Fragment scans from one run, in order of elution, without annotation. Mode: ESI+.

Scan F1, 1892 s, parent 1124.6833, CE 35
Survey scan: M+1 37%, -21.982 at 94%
994.557 [6] | 995.573 [6] | 1037.550 [3] |
1038.538 [3] | 1065.654 [90] | 1066.603 [100] |
1095.681 [4] | 1096.737 [3] | 1105.667 [17] |
1106.655 [24]

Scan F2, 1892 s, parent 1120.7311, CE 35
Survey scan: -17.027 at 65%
490.337 [25] | 523.681 [13] | 651.293 [6] |
666.223 [24] | 765.917 [9] | 766.908 [11] |
777.497 [14] | 784.226 [11] | 785.341 [14] |
858.224 [17] | 862.832 [26] | 878.171 [17] |
879.570 [9] | 889.895 [11] | 912.555 [12] |
948.699 [6] | 964.833 [32] | 969.771 [12] |
980.474 [13] | 990.086 [100] | 990.825 [26] |
994.720 [13] | 1007.731 [14] | 1008.548 [6] |
1010.799 [29] | 1013.458 [9] | 1014.531 [6] |
1025.967 [25] | 1034.644 [16] | 1040.276 [21] |
1056.116 [15] | 1062.887 [25] | 1078.010 [7] |
1085.902 [7] | 1093.465 [95] | 1094.168 [26]

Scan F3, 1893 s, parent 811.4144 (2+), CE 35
308.177 [3] | 666.148 [15] | 667.003 [6] |
679.876 [32] | 680.533 [59] | 722.893 [22] |
727.757 [6] | 728.462 [7] | 736.301 [56] |
737.014 [100] | 737.905 [4] | 788.209 [27] |
789.045 [6] | 793.657 [12] | 801.620 [4] |
802.481 [3] | 994.625 [4] | 995.486 [5] |
1065.475 [7] | 1066.524 [8] | 1164.587 [20] |
1165.512 [18] | 1166.615 [6] | 1221.553 [6] |
1222.574 [7] | 1223.551 [4]

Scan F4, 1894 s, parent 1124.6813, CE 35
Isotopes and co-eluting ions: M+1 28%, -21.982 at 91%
994.593 [8] | 995.711 [7] | 1037.685 [3] |
1038.680 [3] | 1065.662 [100] | 1066.648 [85] |
1095.716 [3] | 1096.735 [4] | 1105.645 [23] |
1106.606 [23]

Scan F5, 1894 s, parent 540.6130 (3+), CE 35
171.206 [3] | 203.391 [4] | 315.432 [7] |
373.071 [8] | 395.237 [6] | 406.256 [6] |
418.304 [6] | 422.337 [5] | 441.187 [7] |
452.340 [8] | 454.203 [6] | 474.771 [4] |
480.272 [3] | 481.772 [3] | 483.161 [8] |
490.190 [4] | 491.586 [14] | 510.115 [11] |
511.869 [5] | 522.298 [8] | 523.050 [15] |
525.783 [21] | 532.606 [11] | 597.232 [4] |
626.592 [7] | 728.032 [5] | 736.413 [100] |
737.020 [51] | 796.475 [6] | 878.571 [5] |
1066.796 [3] | 1193.423 [5]

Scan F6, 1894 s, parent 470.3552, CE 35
146.116 [4] | 195.158 [4] | 251.863 [5] |
290.046 [5] | 293.130 [5] | 294.280 [4] |
298.899 [4] | 303.795 [6] | 308.111 [3] |
350.797 [5] | 361.830 [14] | 370.239 [3] |
388.772 [19] | 392.759 [3] | 405.765 [5] |
416.692 [11] | 426.059 [22] | 429.367 [100] |
434.036 [6] | 440.035 [9] | 446.137 [10] |
446.832 [47] | 452.247 [19] | 453.180 [19] |
456.378 [5] | 457.048 [6] | 461.040 [4] |
461.745 [8]

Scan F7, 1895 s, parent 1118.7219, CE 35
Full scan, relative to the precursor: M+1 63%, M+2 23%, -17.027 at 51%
681.376 [5] | 776.179 [100] | 896.685 [10] |
1055.578 [35] | 1056.211 [20] | 1075.506 [19] |
1091.854 [21]

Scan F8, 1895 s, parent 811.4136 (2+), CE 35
538.291 [3] | 666.098 [16] | 666.965 [4] |
671.516 [5] | 679.881 [42] | 680.518 [35] |
722.613 [17] | 727.791 [5] | 736.362 [82] |
737.096 [100] | 787.827 [12] | 788.588 [16] |
793.204 [11] | 793.998 [7] | 801.822 [10] |
994.486 [6] | 1065.514 [12] | 1066.534 [7] |
1164.601 [25] | 1165.602 [15] | 1166.598 [5] |
1221.535 [10] | 1222.623 [6]

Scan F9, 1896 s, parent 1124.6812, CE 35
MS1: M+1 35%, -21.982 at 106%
994.611 [7] | 995.680 [7] | 1038.707 [5] |
1065.654 [74] | 1066.620 [100] | 1096.636 [3] |
1105.706 [17] | 1106.680 [24]

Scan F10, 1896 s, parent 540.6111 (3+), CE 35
169.360 [15] | 213.195 [8] | 262.996 [10] |
269.378 [17] | 286.208 [40] | 304.317 [18] |
340.801 [11] | 399.172 [26] | 424.201 [21] |
438.267 [32] | 450.483 [34] | 451.419 [39] |
462.286 [37] | 475.409 [78] | 492.740 [9] |
493.972 [20] | 496.531 [19] | 512.443 [95] |
522.437 [100] | 728.052 [24]

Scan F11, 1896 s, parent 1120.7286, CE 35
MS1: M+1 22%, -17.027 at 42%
474.182 [24] | 528.523 [13] | 621.609 [8] |
737.510 [9] | 810.879 [40] | 815.246 [26] |
835.517 [21] | 836.631 [7] | 863.728 [39] |
878.294 [33] | 878.972 [15] | 883.495 [14] |
890.087 [6] | 895.765 [10] | 898.676 [17] |
948.828 [33] | 958.349 [53] | 976.411 [26] |
987.578 [6] | 989.489 [20] | 990.147 [93] |
994.597 [18] | 1007.867 [47] | 1010.640 [51] |
1036.471 [14] | 1047.948 [64] | 1049.548 [34] |
1058.230 [29] | 1062.788 [18] | 1077.442 [27] |
1084.531 [13] | 1090.490 [34] | 1093.662 [100] |
1103.109 [6]

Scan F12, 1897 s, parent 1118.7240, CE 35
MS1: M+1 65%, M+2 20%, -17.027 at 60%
392.233 [21] | 487.924 [22] | 583.417 [23] |
675.147 [13] | 809.382 [30] | 833.481 [40] |
1042.155 [67] | 1042.971 [45] | 1074.595 [18] |
1100.036 [65] | 1100.694 [100] | 1101.748 [19]

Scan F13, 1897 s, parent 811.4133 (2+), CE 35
666.212 [10] | 680.105 [45] | 680.985 [9] |
722.673 [14] | 736.623 [100] | 737.467 [19] |
788.156 [19] | 789.047 [5] | 793.634 [7] |
802.063 [4] | 994.562 [4] | 1065.589 [8] |
1164.633 [16] | 1165.654 [12] | 1166.673 [4] |
1221.623 [6] | 1222.619 [6]

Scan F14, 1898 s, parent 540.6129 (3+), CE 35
212.470 [10] | 288.266 [15] | 319.356 [6] |
329.145 [12] | 340.645 [3] | 377.898 [14] |
393.553 [11] | 403.721 [14] | 408.439 [7] |
458.640 [6] | 467.350 [21] | 480.217 [4] |
481.124 [7] | 512.294 [10] | 513.188 [6] |
522.309 [15] | 523.699 [17] | 526.532 [3] |
528.012 [5] | 736.327 [100]

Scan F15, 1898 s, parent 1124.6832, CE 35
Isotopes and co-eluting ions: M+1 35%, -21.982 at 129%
863.491 [3] | 994.562 [7] | 995.664 [7] |
1037.739 [3] | 1038.726 [3] | 1065.656 [100] |
1066.686 [95] | 1095.621 [4] | 1105.686 [23] |
1106.645 [23]

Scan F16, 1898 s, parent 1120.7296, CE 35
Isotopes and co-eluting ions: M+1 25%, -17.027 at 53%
604.427 [8] | 620.281 [20] | 765.713 [8] |
766.325 [20] | 777.923 [4] | 781.559 [15] |
790.142 [10] | 835.678 [5] | 838.289 [8] |
863.788 [22] | 869.709 [7] | 877.476 [12] |
878.443 [13] | 912.331 [8] | 948.925 [10] |
958.326 [5] | 964.935 [8] | 990.227 [61] |
1007.586 [100] | 1010.671 [20] | 1021.713 [6] |
1056.169 [9] | 1062.869 [14] | 1077.628 [13] |
1093.643 [40] | 1102.152 [13]

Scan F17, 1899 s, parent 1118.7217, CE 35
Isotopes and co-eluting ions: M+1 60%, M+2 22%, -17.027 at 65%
608.571 [100]

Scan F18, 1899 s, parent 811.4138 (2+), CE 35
666.094 [14] | 666.844 [3] | 679.886 [29] |
680.542 [32] | 722.383 [5] | 723.113 [11] |
728.459 [5] | 736.660 [100] | 737.488 [29] |
787.823 [6] | 788.554 [16] | 793.389 [10] |
794.403 [3] | 801.872 [5] | 994.609 [3] |
1065.465 [8] | 1066.505 [6] | 1164.499 [12] |
1165.520 [14] | 1166.504 [5] | 1221.636 [5] |
1222.550 [7]

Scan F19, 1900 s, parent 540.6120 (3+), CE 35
199.259 [19] | 235.314 [3] | 245.973 [3] |
324.304 [4] | 349.164 [5] | 377.382 [9] |
378.171 [8] | 405.535 [9] | 459.677 [4] |
464.390 [18] | 468.466 [22] | 471.929 [9] |
477.176 [4] | 490.279 [14] | 491.283 [9] |
505.906 [26] | 507.326 [8] | 508.397 [5] |
522.267 [100] | 524.070 [3] | 736.323 [31] |
812.620 [4]

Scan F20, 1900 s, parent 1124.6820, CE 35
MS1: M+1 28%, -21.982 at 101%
994.591 [8] | 995.663 [6] | 1038.654 [4] |
1065.694 [100] | 1066.661 [92] | 1095.645 [4] |
1096.659 [5] | 1105.680 [22] | 1106.657 [24]

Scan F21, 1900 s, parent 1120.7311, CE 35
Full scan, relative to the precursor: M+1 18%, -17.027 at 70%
375.086 [15] | 448.140 [18] | 623.100 [6] |
653.355 [14] | 670.063 [12] | 688.322 [3] |
708.497 [14] | 738.757 [7] | 765.468 [11] |
777.879 [9] | 781.392 [4] | 784.512 [10] |
796.145 [5] | 812.384 [15] | 836.318 [7] |
863.869 [7] | 875.793 [6] | 878.122 [26] |
879.469 [15] | 889.941 [19] | 896.656 [8] |
897.622 [16] | 923.246 [14] | 930.554 [18] |
964.669 [5] | 989.913 [100] | 1002.386 [5] |
1007.484 [17] | 1010.443 [54] | 1044.818 [5] |
1077.656 [4] | 1092.651 [8] | 1093.453 [14] |
1097.738 [23]

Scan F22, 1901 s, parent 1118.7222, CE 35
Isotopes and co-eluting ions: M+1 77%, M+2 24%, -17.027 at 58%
894.460 [100] | 969.769 [91] | 989.230 [17] |
1100.863 [92]

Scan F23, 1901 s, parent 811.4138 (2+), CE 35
308.172 [3] | 456.275 [4] | 666.122 [18] |
679.608 [4] | 680.253 [78] | 722.761 [21] |
723.654 [3] | 727.637 [5] | 728.339 [5] |
736.343 [74] | 736.997 [100] | 788.190 [28] |
789.016 [8] | 793.076 [9] | 793.868 [8] |
801.771 [8] | 994.557 [5] | 1065.517 [9] |
1066.487 [8] | 1164.593 [30] | 1165.575 [18] |
1166.529 [5] | 1221.579 [8] | 1222.486 [9]

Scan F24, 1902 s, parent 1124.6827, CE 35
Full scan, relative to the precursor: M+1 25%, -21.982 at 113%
994.534 [6] | 995.621 [6] | 1037.634 [4] |
1038.646 [4] | 1065.656 [100] | 1066.628 [93] |
1095.633 [3] | 1096.750 [4] | 1105.626 [21] |
1106.653 [24]

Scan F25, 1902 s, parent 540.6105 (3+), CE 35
481.917 [15] | 484.365 [6] | 491.508 [12] |
497.653 [7] | 498.443 [4] | 509.643 [14] |
519.296 [4] | 522.234 [9] | 523.123 [5] |
525.770 [16] | 527.185 [3] | 531.952 [4] |
533.893 [4] | 611.243 [5] | 680.184 [11] |
736.256 [70] | 736.933 [100] | 808.464 [4] |
809.365 [5]

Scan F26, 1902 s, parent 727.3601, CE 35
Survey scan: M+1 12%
315.153 [4] | 332.387 [4] | 352.098 [10] |
353.031 [9] | 366.362 [15] | 367.371 [4] |
435.260 [13] | 462.478 [25] | 488.201 [10] |
489.259 [8] | 500.989 [22] | 518.872 [9] |
539.889 [20] | 552.399 [15] | 566.118 [5] |
596.338 [14] | 609.009 [41] | 610.303 [67] |
611.354 [6] | 624.980 [3] | 628.497 [12] |
629.299 [10] | 634.459 [12] | 646.812 [6] |
647.422 [24] | 653.507 [24] | 665.082 [29] |
681.415 [13] | 685.389 [20] | 699.797 [18] |
703.156 [51] | 708.951 [100] | 710.006 [34]

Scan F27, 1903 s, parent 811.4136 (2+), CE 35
308.169 [3] | 666.087 [12] | 679.848 [27] |
680.511 [32] | 722.637 [11] | 723.532 [5] |
727.781 [4] | 736.628 [100] | 737.534 [18] |
788.125 [18] | 793.162 [9] | 793.877 [4] |
801.736 [6] | 994.405 [4] | 1065.475 [8] |
1066.508 [4] | 1164.586 [14] | 1165.615 [10] |
1221.608 [5] | 1222.554 [4]

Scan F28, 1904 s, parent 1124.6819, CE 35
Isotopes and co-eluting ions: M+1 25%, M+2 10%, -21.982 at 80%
994.611 [7] | 995.634 [5] | 1037.650 [3] |
1038.700 [4] | 1065.661 [100] | 1066.649 [83] |
1095.582 [4] | 1096.662 [3] | 1105.728 [25] |
1106.694 [21]

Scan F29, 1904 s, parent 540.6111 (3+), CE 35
198.206 [9] | 279.109 [11] | 282.720 [7] |
306.769 [8] | 309.834 [8] | 328.163 [9] |
378.193 [4] | 390.065 [6] | 441.442 [7] |
450.456 [5] | 455.176 [9] | 471.003 [6] |
471.969 [11] | 481.246 [5] | 483.052 [8] |
491.695 [18] | 504.958 [10] | 508.434 [13] |
517.659 [7] | 522.294 [100] | 522.972 [28] |
665.651 [5] | 679.988 [36] | 722.494 [16] |
736.416 [35] | 1164.408 [6]

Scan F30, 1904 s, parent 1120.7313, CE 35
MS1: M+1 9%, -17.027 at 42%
541.435 [40] | 555.134 [16] | 573.624 [15] |
620.274 [28] | 646.105 [8] | 722.665 [13] |
753.586 [12] | 762.484 [5] | 763.858 [26] |
765.352 [41] | 768.374 [8] | 777.997 [17] |
781.291 [13] | 790.239 [22] | 808.628 [18] |
862.868 [11] | 863.663 [21] | 878.041 [52] |
879.358 [100] | 880.014 [6] | 890.199 [6] |
930.453 [4] | 948.592 [20] | 954.325 [7] |
956.785 [5] | 958.267 [15] | 964.621 [12] |
981.015 [4] | 989.937 [97] | 994.767 [13] |
1007.538 [79] | 1010.438 [44] | 1023.520 [4] |
1034.613 [7] | 1062.524 [5] | 1093.676 [40]

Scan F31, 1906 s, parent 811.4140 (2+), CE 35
666.137 [13] | 667.045 [4] | 680.089 [47] |
681.022 [11] | 722.680 [13] | 723.481 [4] |
727.956 [5] | 736.696 [100] | 737.594 [22] |
788.208 [15] | 789.019 [6] | 793.265 [4] |
793.968 [5] | 801.730 [6] | 995.517 [3] |
1065.463 [6] | 1066.477 [7] | 1164.570 [10] |
1165.571 [14] | 1166.622 [4] | 1221.617 [4] |
1222.635 [5] | 1223.621 [3]

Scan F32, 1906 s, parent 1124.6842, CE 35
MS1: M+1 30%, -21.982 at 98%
994.622 [8] | 995.690 [6] | 1037.655 [3] |
1038.757 [4] | 1065.702 [100] | 1066.654 [94] |
1095.601 [4] | 1105.700 [23] | 1106.654 [25]

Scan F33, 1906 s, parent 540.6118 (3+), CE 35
232.255 [21] | 263.155 [71] | 278.477 [17] |
279.210 [14] | 283.229 [8] | 310.075 [6] |
327.418 [35] | 333.841 [14] | 361.252 [20] |
379.384 [25] | 437.541 [10] | 454.453 [11] |
459.635 [53] | 478.465 [7] | 482.220 [22] |
487.604 [10] | 489.728 [14] | 505.387 [20] |
512.013 [40] | 522.475 [100] | 626.450 [14] |
679.828 [53] | 736.436 [49] | 808.726 [11] |
1065.595 [25]

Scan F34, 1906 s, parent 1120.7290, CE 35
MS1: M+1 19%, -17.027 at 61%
668.786 [35] | 670.319 [17] | 675.121 [21] |
678.149 [45] | 681.703 [7] | 767.015 [17] |
836.705 [21] | 837.962 [47] | 878.259 [25] |
893.540 [12] | 920.430 [35] | 932.893 [4] |
963.585 [61] | 970.066 [9] | 989.974 [100] |
994.914 [18] | 1007.831 [95] | 1010.616 [39] |
1049.350 [7] | 1077.542 [44] | 1093.637 [36]

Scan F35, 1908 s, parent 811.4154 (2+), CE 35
666.119 [14] | 680.105 [48] | 681.041 [7] |
722.723 [10] | 727.762 [4] | 736.634 [100] |
737.502 [13] | 788.107 [20] | 788.950 [3] |
792.816 [3] | 793.646 [7] | 801.765 [6] |
994.509 [4] | 1065.538 [7] | 1066.577 [5] |
1164.575 [17] | 1165.541 [10] | 1166.681 [3] |
1221.558 [7] | 1222.637 [5]

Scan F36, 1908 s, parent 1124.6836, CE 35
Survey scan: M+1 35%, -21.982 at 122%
994.566 [8] | 995.630 [7] | 1037.715 [3] |
1038.731 [3] | 1065.693 [99] | 1066.663 [100] |
1095.652 [3] | 1096.573 [4] | 1105.668 [25] |
1106.678 [25]

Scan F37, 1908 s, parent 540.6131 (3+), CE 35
268.108 [6] | 301.341 [9] | 303.258 [21] |
315.251 [9] | 325.129 [4] | 327.459 [19] |
349.103 [7] | 352.381 [3] | 360.264 [3] |
361.094 [9] | 375.413 [4] | 404.824 [21] |
406.576 [8] | 408.773 [16] | 420.372 [7] |
443.380 [5] | 445.135 [5] | 481.199 [24] |
490.172 [18] | 491.167 [79] | 497.770 [6] |
506.104 [17] | 522.336 [100] | 523.257 [10] |
523.952 [14] | 531.969 [31] | 626.352 [12] |
670.914 [10] | 680.691 [11] | 730.579 [9] |
736.464 [16] | 812.435 [18] | 871.338 [18]

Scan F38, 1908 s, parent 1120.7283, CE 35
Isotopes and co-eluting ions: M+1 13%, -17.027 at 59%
437.336 [7] | 560.562 [4] | 570.415 [14] |
578.960 [13] | 598.366 [9] | 604.580 [9] |
620.314 [11] | 651.541 [9] | 666.244 [12] |
692.243 [11] | 722.503 [8] | 732.422 [5] |
765.715 [40] | 766.998 [10] | 778.017 [33] |
790.117 [14] | 857.855 [13] | 863.644 [7] |
878.086 [25] | 879.162 [49] | 890.343 [24] |
897.474 [20] | 933.437 [20] | 948.534 [21] |
955.334 [9] | 958.714 [9] | 989.893 [100] |
1007.710 [88] | 1010.526 [25] | 1026.100 [11] |
1046.555 [16] | 1062.500 [25] | 1077.397 [14] |
1093.562 [34]

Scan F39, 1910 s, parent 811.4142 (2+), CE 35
666.153 [11] | 679.804 [25] | 680.529 [37] |
722.789 [11] | 727.610 [4] | 728.505 [6] |
736.641 [100] | 737.492 [25] | 788.244 [21] |
789.092 [5] | 793.244 [6] | 794.114 [6] |
801.679 [5] | 995.456 [3] | 1065.500 [7] |
1066.465 [7] | 1164.527 [14] | 1165.561 [13] |
1166.543 [4] | 1221.534 [4] | 1222.629 [6]

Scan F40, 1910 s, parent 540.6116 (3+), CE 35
214.229 [23] | 232.353 [34] | 249.292 [9] |
254.127 [8] | 310.112 [19] | 327.480 [7] |
340.217 [17] | 342.080 [28] | 375.482 [9] |
378.498 [48] | 379.219 [100] | 391.192 [15] |
393.831 [15] | 396.325 [33] | 399.370 [52] |
404.364 [8] | 414.155 [11] | 423.456 [23] |
432.250 [9] | 444.455 [53] | 446.309 [17] |
449.409 [16] | 467.708 [7] | 469.142 [15] |
483.182 [30] | 488.239 [23] | 492.328 [14] |
494.211 [11] | 496.742 [5] | 513.242 [34] |
522.209 [83] | 523.052 [49] | 532.399 [53] |
625.982 [22] | 714.562 [12]

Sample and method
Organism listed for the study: Brassica oleracea var. capitata
Instrument: LTQ-FT (Thermo Fisher Scientific)
This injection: tissue: leaf; organism: Brassica oleracea var. capitata; cultivar: YR Tenkuu
Project: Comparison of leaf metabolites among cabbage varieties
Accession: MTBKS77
